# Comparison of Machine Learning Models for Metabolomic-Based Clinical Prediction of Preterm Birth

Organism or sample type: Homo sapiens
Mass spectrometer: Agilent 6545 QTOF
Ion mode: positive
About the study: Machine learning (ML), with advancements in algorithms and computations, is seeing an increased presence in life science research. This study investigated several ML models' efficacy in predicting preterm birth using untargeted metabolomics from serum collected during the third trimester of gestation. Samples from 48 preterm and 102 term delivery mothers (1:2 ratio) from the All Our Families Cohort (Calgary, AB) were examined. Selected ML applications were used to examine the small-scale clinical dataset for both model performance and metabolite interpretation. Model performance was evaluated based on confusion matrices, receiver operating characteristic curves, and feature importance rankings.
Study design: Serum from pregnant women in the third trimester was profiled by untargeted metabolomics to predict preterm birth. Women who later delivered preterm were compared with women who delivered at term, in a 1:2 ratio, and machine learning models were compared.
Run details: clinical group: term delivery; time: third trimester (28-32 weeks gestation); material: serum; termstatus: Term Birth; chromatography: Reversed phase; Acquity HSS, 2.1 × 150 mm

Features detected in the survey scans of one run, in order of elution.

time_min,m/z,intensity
3.07,257.099,4.2e3
3.07,176.073,2.0e3
3.07,253.066,1.4e3
3.07,201.073,4.0e3
3.07,170.117,2.0e3
3.07,225.035,2.0e3
3.07,337.172,1.8e3
3.07,203.053,9.7e2
3.08,130.526,4.6e3
3.08,151.039,3.7e3
3.08,110.012,2.8e3
3.08,279.130,2.7e3
3.08,215.088,2.7e3
3.08,451.104,1.9e3
3.08,339.027,1.8e3
3.08,265.023,1.5e3
3.08,334.111,1.1e3
3.08,185.078,6.5e3
3.08,293.146,1.3e3
3.08,227.052,1.3e3
3.08,156.037,1.2e3
3.08,138.513,1.1e3
3.08,343.097,1.0e3
3.08,163.034,9.7e2
3.09,229.068,6.8e3
3.09,184.094,1.5e3
3.09,239.088,1.5e3
3.09,212.091,1.3e3
3.09,90.976,1.2e3
3.09,409.242,1.1e3
3.09,190.047,1.0e3
3.09,189.075,9.5e2
3.10,144.101,2.3e3
3.10,169.096,2.2e3
3.10,319.162,4.8e3
3.10,261.121,4.1e3
3.11,201.109,2.5e3
3.11,194.079,1.6e3
3.11,225.110,1.2e3
3.12,224.089,2.1e3
3.13,172.133,1.5e3
3.13,87.028,1.4e3
3.14,251.054,1.2e3
3.14,107.541,1.2e3
3.14,170.081,1.3e3
3.15,219.053,5.8e3
3.15,225.117,1.7e3
3.15,224.127,2.0e3
3.15,306.118,1.0e3
3.17,329.203,4.3e3
3.17,183.063,4.1e3
3.17,173.080,2.1e3
3.17,227.138,4.6e3
3.17,173.128,3.8e3
3.17,126.554,1.6e3
3.17,128.107,1.5e3
3.17,207.023,1.4e3
3.18,367.230,4.3e3
3.18,242.100,1.8e3
3.18,106.041,1.3e3
3.18,272.134,2.1e3
3.19,168.100,1.9e3
3.19,231.083,3.5e3
3.19,247.114,2.8e3
3.19,287.109,2.1e3
3.19,277.122,1.7e3
3.20,146.117,2.1e3
3.20,126.091,1.4e3
3.20,126.055,1.4e3
3.21,142.086,1.1e3
3.21,267.142,1.9e3
3.22,221.089,2.8e3
3.23,211.093,5.4e3
3.23,111.043,1.0e3
3.23,190.143,1.0e3
3.23,143.070,2.2e3
3.24,208.094,2.3e3
3.24,214.143,2.2e3
3.24,210.133,1.2e3
3.24,334.172,1.1e3
3.25,201.073,4.5e3
3.25,249.064,1.8e3
3.25,103.075,1.5e3
3.26,276.143,4.2e3
3.26,175.034,3.3e3
3.26,153.052,1.5e3
3.26,105.525,1.0e3
3.26,182.138,2.6e3
3.26,260.110,2.5e3
3.26,472.681,2.3e3
3.26,169.017,1.8e3
3.26,102.033,1.4e3
3.26,244.128,1.0e3
3.27,491.655,4.4e3
3.27,335.156,1.2e3
3.27,164.068,1.1e3
3.28,199.066,3.4e3
3.28,966.338,3.2e3
3.28,944.356,2.4e3
3.28,169.060,2.1e3
3.28,255.083,1.4e3
3.29,189.075,2.6e3
3.29,238.104,1.8e3
3.29,473.183,9.7e2
3.29,258.169,2.8e3
3.29,256.115,2.4e3
3.30,283.164,2.8e3
3.30,250.105,1.5e3
3.30,272.134,4.2e3
3.30,207.073,2.6e3
3.30,273.131,2.0e3
3.30,309.180,1.1e3
3.31,191.092,4.0e3
3.32,209.078,4.8e3
3.33,582.297,3.5e3
3.33,199.059,2.5e3
3.34,195.074,7.1e3
3.34,271.114,2.7e3
3.34,173.018,2.4e3
3.34,269.120,2.2e3
3.34,171.062,1.7e3
3.34,254.099,1.3e3
3.35,542.293,6.6e3
3.35,323.156,5.4e3
3.35,182.080,2.3e3
3.35,145.086,1.6e3
3.35,378.198,1.4e3
3.35,228.123,1.4e3
3.35,115.075,1.1e3
3.35,109.064,1.1e3
3.35,191.029,1.6e3
3.35,351.151,1.5e3
3.35,222.111,1.2e3
3.35,169.047,1.1e3
3.36,367.148,7.0e3
3.36,229.104,6.8e3
3.36,127.075,6.1e3
3.36,247.048,3.3e3
3.36,183.101,1.9e3
3.36,254.138,1.7e3
3.36,485.356,1.5e3
3.36,141.091,1.1e3
3.36,242.069,9.4e2
3.36,243.182,4.6e3
3.36,167.996,1.5e3
3.36,289.124,1.3e3
3.36,349.138,1.1e3
3.37,432.208,3.4e3
3.37,241.068,2.8e3
3.37,334.172,2.7e3
3.37,202.107,2.6e3
3.37,275.085,1.9e3
3.37,163.034,1.6e3
3.37,237.073,1.0e3
3.37,196.094,9.5e2
3.38,184.097,4.8e3
3.38,367.182,2.7e3
3.38,170.081,1.7e3
3.38,223.107,6.1e3
3.38,260.149,2.7e3
3.38,395.177,1.9e3
3.38,120.080,1.7e3
3.38,194.079,1.5e3
3.38,189.123,1.5e3
3.38,425.188,1.1e3
3.39,178.084,2.3e3
3.39,299.158,1.4e3
3.39,249.156,1.3e3
3.40,293.146,6.1e3
3.40,323.100,2.9e3
3.40,233.089,1.5e3
3.41,139.051,4.1e3
3.41,223.143,1.5e3
3.41,87.028,1.2e3
3.41,201.109,3.1e3
3.41,569.291,2.3e3
3.41,145.016,9.9e2
3.42,219.053,3.0e3
3.42,73.064,2.9e3
3.42,167.001,2.2e3
3.42,89.059,2.3e3
3.43,111.043,2.4e3
3.43,144.101,2.3e3
3.43,267.132,1.6e3
3.43,221.169,1.1e3
3.44,117.102,3.6e3
3.44,241.154,1.6e3
3.44,346.174,1.2e3
3.44,277.114,1.0e3
3.45,390.198,6.6e3
3.45,200.128,3.7e3
3.45,478.250,3.1e3
3.45,143.073,5.2e3
3.45,160.076,2.6e3
3.45,91.054,2.4e3
3.45,543.292,1.4e3
3.45,379.182,1.3e3
3.45,152.081,1.2e3
3.45,135.055,1.1e3
3.46,130.065,5.3e3
3.46,117.057,4.0e3
3.46,142.065,3.3e3
3.46,257.098,2.8e3
3.46,115.054,2.6e3
3.46,302.146,2.5e3
3.46,289.048,1.8e3
3.46,195.063,1.7e3
3.46,203.053,1.2e3
3.46,447.132,1.2e3
3.46,406.193,9.4e2
3.46,249.060,3.6e3
3.46,247.114,1.7e3
3.46,462.219,1.0e3
3.47,297.091,1.8e3
3.47,391.201,1.2e3
3.47,635.323,1.0e3
3.47,432.217,1.2e3
3.48,431.225,5.5e3
3.48,178.133,4.3e3
3.48,301.125,2.5e3
3.48,238.106,2.3e3
3.49,515.281,1.7e3
3.49,200.089,6.0e3
3.49,346.179,1.2e3
3.50,161.065,1.7e3
3.50,464.235,1.7e3
3.50,136.074,1.5e3
3.50,283.173,1.2e3
3.50,197.128,1.9e3
3.51,289.124,4.2e3
3.51,172.052,2.5e3
3.51,299.112,9.3e2
3.51,372.188,7.0e3
3.51,237.159,2.3e3
3.52,321.150,4.2e3
3.52,240.122,3.5e3
3.52,269.098,2.9e3
3.52,281.112,2.2e3
3.52,194.081,1.0e3
3.52,255.132,9.9e2
3.52,189.123,3.9e3
3.52,168.063,2.0e3
3.52,262.104,1.3e3
3.52,258.108,1.2e3
3.52,173.107,1.1e3
3.53,233.063,5.1e3
3.53,209.137,1.7e3
3.53,102.091,1.2e3
3.53,315.140,1.1e3
3.53,153.091,1.1e3
3.53,199.156,1.1e3
3.54,445.240,6.6e3
3.54,257.045,1.5e3
3.54,115.075,1.4e3
3.54,177.050,1.2e3
3.54,167.068,1.4e3
3.54,407.094,1.2e3
3.55,506.246,6.1e3
3.56,337.172,2.3e3
3.56,373.191,1.2e3
3.56,273.130,1.0e3
3.56,432.209,5.3e3
3.56,113.059,5.1e3
3.56,404.214,4.7e3
3.56,418.226,3.2e3
3.56,410.227,2.2e3
3.56,96.520,1.8e3
3.56,193.045,9.8e2
3.56,210.110,9.8e2
3.56,97.991,9.4e2
3.57,305.096,6.9e3
3.57,327.078,5.3e3
3.57,153.052,4.8e3
3.57,126.091,4.3e3
3.57,103.590,2.9e3
3.57,150.043,2.9e3
3.57,131.036,2.4e3
3.57,210.043,2.0e3
3.57,226.015,2.0e3
3.57,299.079,1.7e3
3.57,56.049,1.7e3
3.57,261.064,1.6e3
3.57,291.135,1.4e3
3.57,105.525,4.3e3
3.57,299.145,1.7e3
3.57,582.297,1.3e3
3.57,195.149,1.0e3
3.58,319.162,5.3e3
3.58,180.099,4.1e3
3.58,543.287,3.6e3
3.58,448.240,2.6e3
3.58,148.112,2.5e3
3.58,95.049,9.5e2
3.59,545.292,5.1e3
3.59,617.313,2.3e3
3.59,200.127,2.2e3
3.59,165.138,1.8e3
3.59,187.095,9.8e2
3.60,245.099,5.7e3
3.60,158.117,3.7e3
3.60,259.114,2.1e3
3.60,298.125,1.6e3
3.60,132.102,1.6e3
3.60,235.063,1.4e3
3.60,320.164,9.6e2
3.60,225.073,3.5e3
3.60,345.150,2.1e3
3.60,159.065,1.6e3
3.60,275.135,1.5e3
3.60,180.063,1.3e3
3.60,154.084,1.3e3
3.60,243.119,1.2e3
3.60,109.041,9.5e2
3.61,263.079,1.7e3
3.61,242.138,1.3e3
3.61,221.078,6.3e3
3.61,239.088,2.0e3
3.62,208.094,3.5e3
3.62,168.100,1.7e3
3.62,259.078,1.2e3
3.62,316.210,1.1e3
3.62,374.202,9.7e2
3.62,515.281,1.1e3
3.62,141.091,1.1e3
3.64,437.224,1.0e3
3.64,306.119,1.0e3
3.65,365.176,1.4e3
3.66,117.549,3.1e3
3.66,133.065,1.8e3
3.66,76.523,1.7e3
3.66,125.535,1.5e3
3.66,311.126,1.3e3
3.66,357.210,1.2e3
3.66,124.007,1.1e3
3.67,102.091,5.1e3
3.67,198.083,4.0e3
3.67,171.099,1.4e3
3.67,96.080,2.3e3
3.67,234.110,2.0e3
3.67,153.578,1.3e3
3.67,214.015,9.7e2
3.68,158.096,2.2e3
3.68,219.084,1.0e3
3.68,197.128,1.6e3
3.69,255.170,6.7e3
3.69,413.214,2.6e3
3.70,184.097,1.4e3
3.70,344.156,1.4e3
3.71,161.065,3.8e3
3.71,238.104,1.3e3
3.71,255.086,1.0e3
3.71,367.126,1.7e3
3.72,209.137,4.7e3
3.72,213.109,4.0e3
3.72,177.051,1.0e3
3.72,95.086,6.7e3
3.72,81.017,2.3e3
3.72,122.046,2.2e3
3.72,131.049,1.7e3
3.72,226.164,1.5e3
3.73,225.043,2.8e3
3.73,163.073,2.0e3
3.73,130.029,1.4e3
3.73,102.032,1.1e3
3.73,110.536,1.0e3
3.73,207.062,3.3e3
3.73,335.157,1.4e3
3.73,187.096,1.3e3
3.73,249.070,1.1e3
3.74,200.089,3.0e3
3.74,169.086,1.9e3
3.74,151.078,9.4e2
3.75,193.094,5.1e3
3.75,240.120,1.4e3
3.75,330.144,1.4e3
3.75,273.130,1.2e3
3.76,300.133,4.9e3
3.76,653.361,3.8e3
3.76,129.102,2.7e3
3.76,352.222,1.6e3
3.76,159.112,5.7e3
3.76,167.106,1.3e3
3.77,330.177,3.2e3
3.77,314.180,2.0e3
3.77,154.086,1.2e3
3.77,211.143,1.2e3
3.78,233.126,7.1e3
3.78,180.099,5.6e3
3.78,239.138,3.8e3
3.78,359.166,1.4e3
3.78,155.106,4.3e3
3.78,343.031,1.6e3
3.79,190.084,2.1e3
3.79,122.053,1.3e3
3.80,193.084,3.4e3
3.80,451.120,1.7e3
3.80,617.313,1.6e3
3.80,133.538,9.8e2
3.80,388.183,9.4e2
3.81,171.112,5.1e3
